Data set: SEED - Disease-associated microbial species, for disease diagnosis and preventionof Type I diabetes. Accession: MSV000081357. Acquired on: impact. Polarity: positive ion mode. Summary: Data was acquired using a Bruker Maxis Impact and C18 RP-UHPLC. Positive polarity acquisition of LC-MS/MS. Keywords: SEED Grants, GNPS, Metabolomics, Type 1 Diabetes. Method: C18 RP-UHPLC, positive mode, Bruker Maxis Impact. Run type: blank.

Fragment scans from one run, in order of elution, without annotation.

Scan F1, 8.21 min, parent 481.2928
```
[138.0944:3]
[163.0792:3]
[283.2700:3]
[385.3278:3]
[425.2328:6]
[426.2303:3]
[443.3266:5]
[443.3647:4]
[478.3541:3]
[479.2905:9]
[479.3451:18]
[481.2914:100]
```

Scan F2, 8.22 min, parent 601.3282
```
[159.0224:1]
[177.0334:3]
[179.0723:15]
[180.0757:2]
[213.0346:2]
[215.0506:2]
[241.0310:1]
[259.0411:18]
[260.0450:1]
[315.1054:42]
[316.1082:6]
[369.1181:1]
[371.1321:1]
[397.1131:1]
[427.1972:2]
[443.1936:4]
[445.2062:2]
[471.1891:10]
[472.1914:3]
[489.1997:1]
[499.2572:12]
[500.2601:3]
[501.2715:5]
[527.2533:16]
[528.2570:5]
[545.2645:18]
[546.2673:5]
[601.3287:100]
```

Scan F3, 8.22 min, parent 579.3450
```
[145.0084:3]
[152.9995:8]
[162.9840:7]
[180.9946:44]
[181.9989:3]
[191.0153:3]
[199.0061:10]
[207.0100:2]
[216.9959:8]
[219.0107:8]
[235.0063:37]
[236.0106:3]
[237.0588:8]
[244.9912:20]
[263.0023:100]
[264.0049:9]
[275.0767:2]
[281.0143:3]
[291.0720:4]
[293.1230:4]
[319.0662:15]
[320.0711:2]
[337.0750:3]
[375.1284:6]
[393.1430:5]
[449.2047:7]
[576.4088:3]
[577.4168:4]
```

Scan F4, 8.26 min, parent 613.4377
```
[108.0958:1]
[305.1646:1]
[315.1099:1]
[317.1800:2]
[431.1157:2]
[443.3471:1]
[519.3939:1]
[561.2462:1]
[562.2758:1]
[582.4011:2]
[582.9172:2]
[609.4243:1]
[609.9221:3]
[610.3504:1]
[610.4289:5]
[610.8871:1]
[610.9254:1]
[611.4283:12]
[611.9158:1]
[613.4356:100]
```

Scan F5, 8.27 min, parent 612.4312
```
[117.0937:1]
[123.1190:1]
[179.0751:1]
[209.0594:1]
[267.1630:1]
[269.1425:1]
[315.1010:1]
[317.1793:2]
[399.3203:1]
[417.2499:1]
[431.1145:1]
[439.2576:1]
[452.7941:1]
[485.3526:1]
[487.1805:1]
[553.2863:1]
[561.2592:1]
[582.4000:1]
[582.9006:1]
[608.9233:1]
[609.4257:9]
[609.8650:1]
[609.9231:4]
[610.3850:2]
[610.4357:3]
[610.9186:1]
[612.4321:100]
```

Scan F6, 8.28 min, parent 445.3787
```
[95.0883:7]
[107.0869:3]
[109.1035:3]
[123.1183:4]
[135.1185:4]
[145.1048:4]
[147.1214:3]
[149.1400:4]
[159.1216:5]
[161.1378:5]
[163.1491:4]
[175.1157:5]
[179.0744:6]
[191.1103:11]
[197.1413:4]
[201.1363:3]
[247.2522:5]
[269.1948:3]
[287.2094:8]
[288.2167:3]
[315.1078:4]
[333.1146:4]
[389.1790:8]
[409.3577:8]
[425.3567:4]
[427.3705:14]
[442.3343:8]
[443.3441:100]
```

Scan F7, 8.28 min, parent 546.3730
```
[101.0605:4]
[154.0917:4]
[159.1243:2]
[172.1015:3]
[190.1117:3]
[251.1354:2]
[279.1288:4]
[337.1131:6]
[403.2642:2]
[489.2348:3]
[503.3134:2]
[528.4468:3]
[543.3252:5]
[543.3982:18]
[543.8804:4]
[544.4021:8]
[546.3727:100]
```

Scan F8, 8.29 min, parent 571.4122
```
[97.0689:2]
[115.0780:10]
[261.1301:3]
[275.1687:2]
[281.1444:3]
[311.1851:2]
[322.8758:2]
[337.1111:2]
[365.2043:4]
[369.2256:2]
[383.2136:4]
[503.3299:2]
[519.2440:2]
[538.3475:3]
[568.3315:2]
[568.3942:14]
[568.8865:4]
[569.4170:100]
```

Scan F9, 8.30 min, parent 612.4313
```
[117.0965:1]
[175.1373:1]
[179.0736:1]
[259.0383:1]
[269.1418:1]
[315.1060:2]
[317.1797:1]
[389.1858:1]
[561.2582:1]
[609.4228:5]
[609.8541:1]
[609.9233:2]
[610.3792:1]
[610.4268:2]
[610.9294:1]
[612.4322:100]
```

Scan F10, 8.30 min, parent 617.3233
```
[167.0730:4]
[179.0729:12]
[259.0408:10]
[269.1429:20]
[275.0359:8]
[315.1044:28]
[316.1076:6]
[317.1808:6]
[331.1001:7]
[333.1153:5]
[389.1825:11]
[393.9788:5]
[415.9834:4]
[456.0009:5]
[476.0072:6]
[478.0028:10]
[487.1774:5]
[515.2541:6]
[540.0196:25]
[543.2510:4]
[558.0295:9]
[561.2598:13]
[562.2623:4]
[613.4383:11]
[613.9391:27]
[614.4407:34]
[615.4516:24]
[617.3236:100]
```

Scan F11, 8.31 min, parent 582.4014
```
[115.0764:1]
[180.9925:1]
[261.1371:2]
[262.9977:2]
[267.1594:2]
[519.2792:1]
[532.3577:4]
[532.8591:3]
[535.3134:2]
[553.3223:1]
[561.3360:1]
[579.3115:1]
[579.4096:7]
[579.8947:1]
[580.4095:3]
[582.4000:100]
```

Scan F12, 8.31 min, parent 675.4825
```
[243.1033:1]
[283.2808:1]
[333.2119:1]
[337.1134:16]
[338.1163:2]
[349.1920:4]
[365.0966:3]
[365.1446:34]
[366.1512:3]
[671.4844:1]
[671.9720:3]
[672.4614:12]
[672.9584:6]
[673.3674:3]
[673.5024:36]
[673.9510:2]
[675.4842:100]
```

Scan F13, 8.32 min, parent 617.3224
```
[167.0727:6]
[177.0336:4]
[179.0715:11]
[259.0406:13]
[269.1427:23]
[275.0349:8]
[315.1055:32]
[317.1817:6]
[331.0997:10]
[333.1161:6]
[389.1803:12]
[393.9772:6]
[413.9867:6]
[456.0005:5]
[476.0047:6]
[477.9969:10]
[487.1815:5]
[515.2502:5]
[540.0189:27]
[543.2477:8]
[558.0313:10]
[561.2605:12]
[562.2619:5]
[613.4415:15]
[613.9361:36]
[614.4430:32]
[615.4570:23]
[617.3232:100]
```

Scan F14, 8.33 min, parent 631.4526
```
[117.0942:2]
[175.1384:1]
[305.1653:2]
[319.2355:1]
[333.1744:1]
[335.2262:2]
[505.3054:1]
[513.3732:1]
[577.2626:1]
[589.3579:2]
[627.9276:2]
[628.4423:5]
[628.9399:2]
[629.4747:25]
[629.9294:1]
[631.4554:100]
```

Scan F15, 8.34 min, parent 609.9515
```
[117.0934:34]
[175.1360:20]
[186.1299:11]
[209.0645:10]
[215.1335:11]
[227.1365:10]
[255.1675:12]
[265.1292:13]
[283.2699:16]
[389.2668:14]
[417.2442:15]
[447.3037:18]
[487.3403:13]
[505.3446:19]
[511.4259:11]
[563.3978:15]
[606.4078:10]
[606.4697:12]
[606.9265:11]
[607.4318:100]
[608.4241:57]
```

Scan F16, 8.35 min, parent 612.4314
```
[117.0941:1]
[269.1417:1]
[315.1020:1]
[389.1789:1]
[609.3529:1]
[609.4247:2]
[609.9257:1]
[610.4267:1]
[612.4310:100]
```

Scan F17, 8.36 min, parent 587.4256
```
[87.0468:1]
[143.0376:3]
[171.0351:2]
[189.0462:1]
[209.0639:3]
[227.1014:2]
[233.0979:1]
[245.1103:1]
[261.1373:2]
[295.1579:1]
[317.1802:1]
[323.1526:1]
[379.2225:3]
[397.2304:5]
[411.3696:6]
[412.3790:1]
[485.3623:1]
[505.3008:1]
[519.2807:1]
[533.2676:1]
[535.3078:3]
[558.0381:1]
[583.9161:1]
[584.4339:3]
[585.3934:5]
[585.4465:24]
[585.8934:2]
[587.4278:100]
```

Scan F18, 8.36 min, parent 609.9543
```
[117.0931:24]
[175.1388:34]
[209.0598:18]
[215.1341:13]
[265.1263:18]
[283.2688:18]
[313.2025:17]
[389.2620:25]
[417.2513:23]
[429.2924:14]
[447.3044:20]
[505.3453:16]
[606.3945:22]
[606.9172:13]
[607.3272:14]
[607.4291:100]
[608.4284:69]
```

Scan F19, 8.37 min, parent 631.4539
```
[117.0929:1]
[133.0873:1]
[283.2700:1]
[305.1635:2]
[319.2356:1]
[321.2544:1]
[333.1744:2]
[335.2270:1]
[365.1479:1]
[447.3061:1]
[505.3480:1]
[511.3966:1]
[533.3928:2]
[534.4250:1]
[589.3583:1]
[599.4147:1]
[627.4711:1]
[627.9326:2]
[628.4288:8]
[628.9261:6]
[629.4749:17]
[629.9295:2]
[631.4553:100]
```

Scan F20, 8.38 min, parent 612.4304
```
[117.0941:1]
[269.1429:1]
[315.1063:1]
[389.2620:1]
[609.3739:1]
[609.4204:2]
[609.8651:1]
[609.9284:1]
[610.3724:1]
[610.4373:1]
[612.4318:100]
```

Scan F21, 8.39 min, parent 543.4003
```
[93.0729:1]
[217.1100:1]
[223.0686:1]
[287.1600:1]
[337.1121:2]
[455.3566:1]
[483.3510:1]
[499.3481:1]
[503.2904:1]
[505.3049:3]
[506.2979:1]
[535.3066:1]
[540.3666:2]
[540.4073:2]
[541.3067:2]
[541.3503:4]
[541.4189:19]
[541.8620:1]
[543.4009:100]
```

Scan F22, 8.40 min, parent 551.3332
```
[384.2150:2]
[384.7144:2]
[391.1867:1]
[393.2018:2]
[421.2021:1]
[449.2651:10]
[450.2642:3]
[451.2777:3]
[477.2595:8]
[478.2598:2]
[493.2556:5]
[495.2702:7]
[496.2850:2]
[507.3214:2]
[519.3261:1]
[548.3763:4]
[549.3196:18]
[549.3788:7]
[551.3339:100]
```

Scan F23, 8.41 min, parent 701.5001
```
[310.2884:1]
[698.4714:1]
[699.4109:1]
[699.4778:2]
[701.4995:100]
```

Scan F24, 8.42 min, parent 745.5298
```
[337.1108:1]
[742.5134:2]
[743.0127:1]
[743.4988:3]
[743.5502:3]
[743.9420:1]
[745.5270:100]
```

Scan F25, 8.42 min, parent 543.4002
```
[249.1502:1]
[251.0642:1]
[287.1535:1]
[313.2939:1]
[321.2458:1]
[337.1165:1]
[505.3110:1]
[540.3668:2]
[540.8758:1]
[541.3013:1]
[541.4182:13]
[543.4006:100]
```

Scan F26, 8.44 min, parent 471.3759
```
[95.0864:1]
[109.1039:1]
[123.1209:1]
[147.1198:1]
[161.1358:1]
[163.1216:1]
[251.0545:2]
[307.1150:1]
[363.1825:2]
[411.3399:1]
[451.3381:1]
[468.5548:3]
[469.3617:5]
[471.3777:100]
```

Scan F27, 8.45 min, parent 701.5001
```
[409.2814:1]
[438.2995:1]
[467.3218:1]
[697.9157:1]
[698.4525:1]
[698.4915:1]
[699.4809:3]
[699.9683:1]
[701.4998:100]
```

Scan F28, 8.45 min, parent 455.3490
```
[95.0881:2]
[119.0903:2]
[135.1187:2]
[145.1062:1]
[189.1691:1]
[255.2164:2]
[435.3283:1]
[437.3521:3]
[452.5315:10]
[453.3619:5]
[453.5348:7]
[455.3458:100]
```

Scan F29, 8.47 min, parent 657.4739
```
[310.2903:1]
[375.2089:1]
[611.4209:2]
[611.9257:1]
[653.9407:1]
[654.3970:1]
[654.4516:1]
[655.4616:3]
[657.4714:100]
```

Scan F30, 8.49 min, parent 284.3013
```
[88.0781:10]
[102.0961:5]
[130.1238:3]
[284.3013:100]
```

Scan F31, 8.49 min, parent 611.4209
```
[109.1029:1]
[115.0765:1]
[309.2864:6]
[310.2898:1]
[317.1853:1]
[337.1119:1]
[511.4124:1]
[512.4167:1]
[541.3054:1]
[545.3591:1]
[561.3741:1]
[561.8807:1]
[575.3917:1]
[608.4130:3]
[608.9135:2]
[609.3551:3]
[609.4234:4]
[609.8576:2]
[611.4216:100]
```

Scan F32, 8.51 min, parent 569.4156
```
[158.9688:1]
[226.9568:1]
[566.4192:2]
[567.2549:1]
[567.3798:6]
[567.8746:2]
[569.4165:100]
```

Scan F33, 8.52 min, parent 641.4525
```
[117.0933:1]
[175.1385:1]
[305.1613:1]
[638.4411:2]
[638.9357:1]
[639.4454:2]
[639.9167:1]
[641.4518:100]
```

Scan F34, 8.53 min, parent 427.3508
```
[90.9797:6]
[149.1333:6]
[159.1194:10]
[171.1190:5]
[173.1367:7]
[424.4967:26]
[425.3276:7]
[425.3604:6]
[425.5040:12]
[427.3482:100]
```

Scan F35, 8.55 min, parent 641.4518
```
[117.0930:1]
[305.1637:1]
[638.4434:1]
[639.4398:1]
[641.4521:100]
```

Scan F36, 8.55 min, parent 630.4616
```
[117.0940:75]
[175.1376:36]
[233.1809:24]
[255.1623:15]
[291.2264:11]
[313.2081:17]
[331.2179:26]
[371.2460:20]
[387.2496:11]
[389.2598:46]
[447.3036:55]
[448.3097:18]
[487.3348:15]
[505.3445:38]
[533.3920:20]
[545.3762:12]
[561.3837:11]
[563.3949:33]
[621.4338:25]
[622.4452:16]
[626.9330:29]
[627.4537:100]
[627.9350:17]
[628.4225:46]
[628.4595:46]
```

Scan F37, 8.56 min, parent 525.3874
```
[211.0970:3]
[313.2789:1]
[522.3586:3]
[523.3736:56]
[525.3891:100]
```

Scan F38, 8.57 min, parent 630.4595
```
[99.0829:20]
[115.0772:20]
[117.0935:77]
[157.1089:15]
[157.1253:14]
[175.1364:51]
[176.1418:14]
[186.1295:27]
[233.1806:24]
[255.1627:16]
[313.2056:34]
[331.2122:31]
[371.2466:20]
[389.2604:68]
[390.2661:18]
[447.3040:63]
[505.3450:42]
[506.3511:21]
[545.3730:21]
[563.3922:50]
[564.3931:15]
[621.4371:28]
[622.4314:13]
[626.9294:34]
[627.4492:100]
[627.9440:26]
[628.4155:15]
[628.4706:32]
```

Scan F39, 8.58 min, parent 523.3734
```
[209.0834:6]
[211.0979:3]
[267.1291:3]
[313.2837:5]
[520.2816:2]
[520.3787:2]
[521.3551:54]
[523.3721:100]
```

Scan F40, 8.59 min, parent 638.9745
```
[117.0938:58]
[157.1057:24]
[175.1371:75]
[186.1293:21]
[233.1771:31]
[303.1515:32]
[305.1621:57]
[313.2045:24]
[331.2196:31]
[371.2527:21]
[389.2629:48]
[447.3058:54]
[505.3460:53]
[563.3891:42]
[571.4134:59]
[621.4341:26]
[635.4348:56]
[636.4355:40]
[636.5084:31]
[637.4304:100]
[637.4670:98]
```

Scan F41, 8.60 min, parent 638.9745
```
[117.0947:62]
[157.1063:21]
[175.1376:64]
[233.1787:39]
[303.1507:29]
[305.1636:65]
[313.2091:25]
[331.2157:20]
[389.2599:62]
[447.3015:52]
[505.3485:35]
[563.3900:27]
[571.4138:100]
[572.4148:35]
[593.3950:21]
[594.3931:25]
[635.4484:74]
[635.9133:21]
[636.4479:53]
[637.3804:37]
[637.4409:98]
```

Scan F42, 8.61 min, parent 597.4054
```
[259.1264:1]
[261.1366:12]
[262.1441:1]
[443.3428:1]
[485.3630:2]
[561.3919:2]
[574.4023:6]
[574.8960:4]
[575.4193:2]
[593.8825:2]
[594.2849:1]
[594.3914:3]
[594.4260:3]
[594.9105:3]
[595.3110:1]
[595.3907:8]
[595.4232:7]
[595.9042:2]
[597.4062:100]
```

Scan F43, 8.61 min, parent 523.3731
```
[313.2818:2]
[322.8706:2]
[520.2889:3]
[520.3724:4]
[521.3577:55]
[523.3728:100]
```

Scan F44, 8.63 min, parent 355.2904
```
[130.1599:6]
[355.2894:100]
```

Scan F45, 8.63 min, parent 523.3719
```
[520.3818:6]
[521.2845:5]
[521.3603:31]
[523.3740:100]
```

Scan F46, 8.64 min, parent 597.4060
```
[87.0469:2]
[259.1189:5]
[261.1370:25]
[337.1153:3]
[399.3214:4]
[425.3587:3]
[443.3547:3]
[485.3547:6]
[574.3923:5]
[574.8846:4]
[594.3528:9]
[594.3909:11]
[594.9045:9]
[595.3850:14]
[595.4280:13]
[595.8948:3]
[597.4060:100]
```

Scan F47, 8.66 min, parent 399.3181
```
[109.1038:18]
[163.0750:4]
[397.3392:6]
[399.3165:100]
```

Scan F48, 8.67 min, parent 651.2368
```
[337.1124:100]
[338.1153:22]
[339.1167:4]
[648.4421:10]
[648.9383:6]
[649.4481:10]
```

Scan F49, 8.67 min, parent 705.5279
```
[89.0637:1]
[140.0745:2]
[158.0849:4]
[158.9665:1]
[176.0945:2]
[226.9545:2]
[337.1101:2]
[349.1885:2]
[365.1426:19]
[366.1483:4]
[384.3925:1]
[524.4501:2]
[540.4788:3]
[542.4514:18]
[543.4620:5]
[563.3881:1]
[571.4157:2]
[651.3491:1]
[670.4671:3]
[670.9731:2]
[701.4869:2]
[702.4088:1]
[702.5308:8]
[703.5128:27]
[703.9747:3]
[705.5274:100]
```

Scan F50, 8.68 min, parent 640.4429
```
[115.0791:1]
[305.1637:3]
[387.2465:1]
[563.3907:1]
[571.4126:2]
[572.4119:1]
[604.9102:1]
[637.4394:2]
[637.5116:2]
[637.9263:1]
[638.4339:2]
[638.5261:1]
[638.9264:1]
[640.4434:100]
```

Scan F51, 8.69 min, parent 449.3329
```
[446.3386:5]
[447.2462:5]
[447.3109:9]
[447.3472:9]
[449.3351:100]
```
